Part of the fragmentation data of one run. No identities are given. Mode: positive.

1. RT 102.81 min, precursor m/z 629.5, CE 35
351.2 4
383.5 10
457.5 3
515.5 10
519.6 5
529.5 6
537.6 6
555.6 9
593.5 7
611.5 100

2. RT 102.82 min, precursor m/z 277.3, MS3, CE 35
121.1 100
128.8 46
164.9 12
171.3 54
179.3 14
191.4 10
241.5 20

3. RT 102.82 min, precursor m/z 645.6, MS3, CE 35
275.2 35
293.6 10
333.3 22
351.6 22
403.8 10
421.5 14
527.8 9
529.2 13
627.3 100
628.0 16

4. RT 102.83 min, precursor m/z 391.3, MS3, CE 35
194.8 3
263.0 12
307.3 5
335.2 100

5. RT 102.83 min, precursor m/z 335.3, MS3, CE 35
221.4 100
235.2 52
317.2 35

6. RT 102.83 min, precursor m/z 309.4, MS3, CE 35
78.6 51
97.0 55
109.0 71
111.0 64
123.0 95
151.0 89
165.1 37
167.0 53
227.4 45
247.3 100

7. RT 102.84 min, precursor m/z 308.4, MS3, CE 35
97.2 77
98.0 36
106.8 45
111.0 59
126.2 34
133.1 22
163.0 16
224.0 58
265.2 52
266.3 100

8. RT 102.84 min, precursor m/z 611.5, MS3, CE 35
423.5 29
427.6 29
439.7 23
471.7 28
495.7 30
519.4 56
537.6 40
555.5 93
575.8 37
593.6 100

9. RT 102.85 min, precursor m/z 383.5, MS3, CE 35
145.2 9
175.3 31
271.4 24
295.0 31
327.3 29
355.4 41
365.8 100

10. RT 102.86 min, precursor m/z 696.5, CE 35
489.5 33
511.5 10
517.5 10
529.5 100
547.4 10
611.5 59
628.6 10
629.6 85
646.6 7
678.5 8

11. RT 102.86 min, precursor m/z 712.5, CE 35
277.3 85
295.3 85
351.3 86
530.5 81
612.6 52
627.5 81
630.6 74
631.7 54
645.6 100
663.4 77

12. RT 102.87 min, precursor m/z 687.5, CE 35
335.3 100
353.3 13
375.3 15
391.3 69
547.5 32
548.6 19
573.5 28
574.5 14
587.5 46
669.6 22

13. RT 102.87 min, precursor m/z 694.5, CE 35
351.2 12
353.3 6
505.4 27
529.5 9
545.4 32
609.5 20
626.6 7
627.6 100
645.4 34
663.4 50

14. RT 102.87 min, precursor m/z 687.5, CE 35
335.5 53
336.5 30
337.4 100
391.6 27
392.4 51
393.3 65
548.4 63
559.5 39
588.5 52
671.8 32

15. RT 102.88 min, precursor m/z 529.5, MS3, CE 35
285.4 11
327.4 11
399.5 8
419.6 34
437.3 100
455.5 25
473.4 45
475.7 13
493.5 16
511.5 86

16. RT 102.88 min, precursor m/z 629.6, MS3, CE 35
335.1 11
343.6 10
383.4 10
387.6 11
429.3 9
519.6 9
537.4 13
555.6 15
601.7 11
611.6 100

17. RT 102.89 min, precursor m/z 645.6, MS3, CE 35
217.4 9
263.0 9
293.3 8
349.1 12
353.7 11
435.8 9
529.2 17
571.6 14
609.3 12
627.6 100

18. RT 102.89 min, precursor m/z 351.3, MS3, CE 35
114.4 27
217.4 11
259.2 39
277.2 24
291.2 21
307.4 19
312.7 88
333.3 100

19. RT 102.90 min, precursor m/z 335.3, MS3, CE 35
221.4 100
317.2 57

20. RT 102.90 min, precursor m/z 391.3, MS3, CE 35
251.1 3
277.3 4
292.2 5
307.2 4
335.4 100
336.3 7

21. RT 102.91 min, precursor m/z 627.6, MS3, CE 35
277.2 14
317.2 10
331.4 10
431.5 10
513.7 24
517.5 11
535.4 11
553.7 11
591.8 18
609.7 100

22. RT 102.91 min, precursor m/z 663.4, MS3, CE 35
551.4 27
607.5 100

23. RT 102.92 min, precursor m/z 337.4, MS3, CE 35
127.1 100
217.0 47

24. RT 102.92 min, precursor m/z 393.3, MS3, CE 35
337.4 100
390.5 13

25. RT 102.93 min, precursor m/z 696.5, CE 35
471.5 7
489.5 28
515.5 10
517.6 7
529.4 100
547.4 16
611.5 64
628.5 8
629.5 79
678.3 11

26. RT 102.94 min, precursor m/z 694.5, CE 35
505.5 41
545.4 27
585.7 6
609.5 31
626.9 8
627.6 100
645.6 40
662.8 6
663.4 38
676.5 7

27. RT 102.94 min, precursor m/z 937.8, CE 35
373.3 9
391.1 2
429.3 6
625.5 100
642.9 21
643.5 4
666.0 4
864.0 13

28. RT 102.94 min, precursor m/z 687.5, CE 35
335.3 81
336.3 25
391.3 100
392.3 31
547.5 56
548.5 30
573.5 26
574.6 15
587.5 48
669.6 32

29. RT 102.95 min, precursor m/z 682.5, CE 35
369.3 30
389.4 100
433.4 26
515.3 19
547.2 59
591.7 30
602.4 41
608.5 22
616.3 20
640.0 21

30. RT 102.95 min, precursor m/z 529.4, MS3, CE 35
155.1 13
195.1 21
311.3 14
323.3 13
339.3 15
419.4 57
437.4 100
455.4 34
473.4 39
511.6 82

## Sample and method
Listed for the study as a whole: food metagenome, blank sample
Acquired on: LTQ-FT (Thermo Fisher Scientific)
Sample: food: Pork hum; organism: food metagenome
Project: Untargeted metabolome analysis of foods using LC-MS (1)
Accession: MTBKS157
